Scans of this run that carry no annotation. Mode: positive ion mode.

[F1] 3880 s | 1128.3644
peak_mz  norm. int.
266.972  90
281.035  241
299.078  72
324.981  63
341.077  169
355.082  999
371.218  110
429.113  700
445.122  114
503.138  629
577.147  169
1036.435  153
1037.337  639
1040.177  220

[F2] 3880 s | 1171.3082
peak_mz  norm. int.
338.928  586
574.528  459
668.979  633
676.746  408
987.928  711
1058.716  516
1112.038  999
1113.969  539
1115.713  421
1116.659  492
1127.431  989
1140.583  625
1154.341  544
1163.082  748

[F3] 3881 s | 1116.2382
peak_mz  norm. int.
622.830  78
907.189  78
979.333  33
981.276  133
993.369  45
994.321  110
995.199  292
1009.338  54
1010.246  177
1011.186  999
1069.246  167
1083.149  171
1100.194  41
1101.220  51

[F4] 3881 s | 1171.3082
peak_mz  norm. int.
497.584  204
569.804  193
575.573  161
593.365  179
594.407  345
616.703  185
655.518  175
869.006  368
947.191  149
1044.880  218
1057.884  229
1087.136  365
1135.132  327
1153.174  999

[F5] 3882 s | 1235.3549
peak_mz  norm. int.
355.117  248
356.166  101
357.182  83
429.090  368
430.112  177
431.166  210
503.170  256
504.173  136
505.172  112
1099.128  82
1185.681  237
1187.195  999
1200.726  104
1201.377  221

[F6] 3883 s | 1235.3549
peak_mz  norm. int.
281.124  93
325.117  56
341.037  128
342.085  64
355.087  331
356.100  197
429.239  425
430.153  262
503.080  225
504.273  160
1185.677  531
1186.464  999
1199.345  73
1200.360  314

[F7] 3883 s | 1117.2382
peak_mz  norm. int.
818.026  30
906.108  39
980.115  78
993.123  73
994.142  307
1009.177  159
1010.129  999
1010.871  43
1029.151  34
1067.818  60
1082.201  96
1084.271  26
1099.023  37
1100.131  43

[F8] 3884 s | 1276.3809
peak_mz  norm. int.
355.194  41
475.168  169
481.462  102
653.767  72
986.896  45
1086.274  69
1097.024  79
1101.361  297
1115.167  510
1134.810  36
1173.139  239
1188.358  342
1189.229  999
1217.564  98

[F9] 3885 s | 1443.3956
peak_mz  norm. int.
324.951  66
340.987  145
355.167  403
356.088  152
357.144  73
429.127  412
430.166  154
431.138  152
503.179  153
504.251  121
505.255  152
1393.224  84
1408.564  727
1409.371  999

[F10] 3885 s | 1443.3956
peak_mz  norm. int.
324.962  91
340.988  213
355.040  483
356.061  126
429.070  566
430.109  232
445.165  78
503.123  231
504.149  102
1170.163  101
1392.298  58
1406.022  62
1407.345  342
1408.232  999

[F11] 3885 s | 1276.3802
peak_mz  norm. int.
653.114  69
877.951  98
979.378  41
1025.093  96
1026.218  49
1100.147  182
1114.159  250
1135.056  64
1173.152  49
1187.186  243
1188.175  679
1216.062  46
1258.332  54
1276.364  999

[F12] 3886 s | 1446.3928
peak_mz  norm. int.
355.156  305
356.171  179
357.172  258
429.108  304
430.225  203
431.172  310
503.197  193
505.247  165
847.643  330
873.401  294
1395.084  157
1409.680  198
1410.760  941
1411.514  999

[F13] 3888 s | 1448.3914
peak_mz  norm. int.
169.158  888
212.815  890
432.786  999
478.085  855
487.656  827
628.201  942
1024.109  907
1446.115  851

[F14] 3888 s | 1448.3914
peak_mz  norm. int.
355.176  84
356.123  220
357.104  183
358.015  84
429.195  172
430.096  150
431.087  187
432.095  106
433.073  102
504.274  87
505.114  85
1411.185  106
1412.239  210
1413.301  999

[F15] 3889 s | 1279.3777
peak_mz  norm. int.
697.935  147
732.592  75
907.345  77
984.035  107
1028.073  89
1035.005  101
1103.090  132
1117.048  200
1155.939  153
1191.183  999
1219.147  65
1229.717  233
1251.545  106
1263.390  86

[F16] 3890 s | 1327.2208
peak_mz  norm. int.
1100.055  64
1101.189  147
1115.156  128
1131.250  60
1188.111  126
1189.190  772
1189.881  60
1203.203  367
1204.517  328
1205.287  756
1220.549  138
1221.185  674
1277.205  999
1293.148  516

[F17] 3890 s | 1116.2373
peak_mz  norm. int.
905.178  73
954.244  54
979.145  41
992.558  77
993.210  405
1007.755  46
1009.159  999
1010.145  42
1026.316  45
1028.159  144
1067.274  74
1081.059  85
1098.193  44
1099.360  72

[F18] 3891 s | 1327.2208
peak_mz  norm. int.
817.907  100
1100.063  200
1114.241  210
1130.144  80
1188.186  699
1201.140  107
1202.233  130
1203.248  217
1204.130  999
1218.929  121
1220.068  629
1221.021  109
1276.138  794
1292.160  642

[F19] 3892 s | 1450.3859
peak_mz  norm. int.
135.173  484
270.322  459
350.946  443
600.268  453
625.550  507
626.754  454
673.663  466
1010.854  560
1061.101  472
1094.215  500
1158.119  607
1169.510  438
1379.040  569
1434.315  999

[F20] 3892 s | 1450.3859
peak_mz  norm. int.
1415.482  999

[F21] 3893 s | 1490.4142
peak_mz  norm. int.
431.103  99
864.935  129
876.446  77
899.519  167
926.515  90
1252.559  92
1265.793  94
1278.456  106
1320.299  134
1342.328  348
1403.094  120
1472.388  91
1474.378  999
1475.192  335

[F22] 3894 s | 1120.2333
peak_mz  norm. int.
624.930  172
851.455  87
922.060  95
995.335  245
996.319  235
997.294  999
1011.297  188
1012.425  402
1013.239  759
1060.516  130
1071.241  170
1083.164  119
1085.315  231
1103.112  159

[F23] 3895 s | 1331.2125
peak_mz  norm. int.
1104.011  329
1116.104  149
1117.984  165
1191.971  753
1206.205  332
1207.352  419
1208.161  962
1223.116  255
1224.180  645
1241.139  250
1242.298  387
1280.183  999
1296.092  862
1313.739  229

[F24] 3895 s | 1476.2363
peak_mz  norm. int.
875.533  768
876.680  810
878.466  544
899.770  735
1253.851  467
1294.286  423
1322.097  490
1336.458  894
1388.921  704
1403.060  506
1423.600  467
1426.503  551
1442.276  521
1459.403  999

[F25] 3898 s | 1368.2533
peak_mz  norm. int.
521.540  618
575.679  307
795.459  763
821.594  482
823.609  400
849.624  999
1177.137  318
1264.905  561
1281.162  730
1309.238  673
1333.449  405
1334.535  306
1351.332  358
1353.021  229

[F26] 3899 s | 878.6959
peak_mz  norm. int.
184.009  999
592.570  32
694.818  21
695.810  25
736.819  33
737.755  708
755.738  25
790.075  52
791.027  55
817.719  47
818.739  559
819.740  340
834.747  27
860.860  25

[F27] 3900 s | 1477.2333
peak_mz  norm. int.
861.844  391
878.757  454
894.772  329
1002.647  270
1027.184  393
1144.890  270
1338.395  295
1341.483  326
1399.349  622
1428.365  361
1444.387  577
1447.222  335
1461.174  999
1466.151  468

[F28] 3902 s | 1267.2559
peak_mz  norm. int.
1040.269  95
1054.182  315
1069.607  91
1070.337  274
1127.571  75
1128.266  323
1142.309  285
1144.147  115
1160.211  223
1204.265  40
1216.161  999
1232.155  744
1249.562  64
1250.393  57

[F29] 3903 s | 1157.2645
peak_mz  norm. int.
870.871  227
890.905  277
964.820  419
980.201  263
981.227  596
995.293  285
1068.297  293
1069.338  999
1083.060  232
1097.085  305
1097.854  488
1125.028  278
1139.060  840
1140.359  508

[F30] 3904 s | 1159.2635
peak_mz  norm. int.
909.283  127
926.896  142
937.006  309
967.101  120
983.229  355
996.926  220
1040.385  98
1055.262  221
1070.991  999
1072.129  252
1099.178  134
1129.161  118
1141.219  343
1142.245  148

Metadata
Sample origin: Homo sapiens
Instrument: LTQ Orbitrap Velos
Study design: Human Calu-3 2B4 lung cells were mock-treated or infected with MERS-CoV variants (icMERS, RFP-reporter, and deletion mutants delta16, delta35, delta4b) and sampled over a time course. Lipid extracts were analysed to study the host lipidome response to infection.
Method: lipidomics, positive mode
Material: Calu-3 2B4 cells
Treatment: mock infection
Time: 24 hours
Project: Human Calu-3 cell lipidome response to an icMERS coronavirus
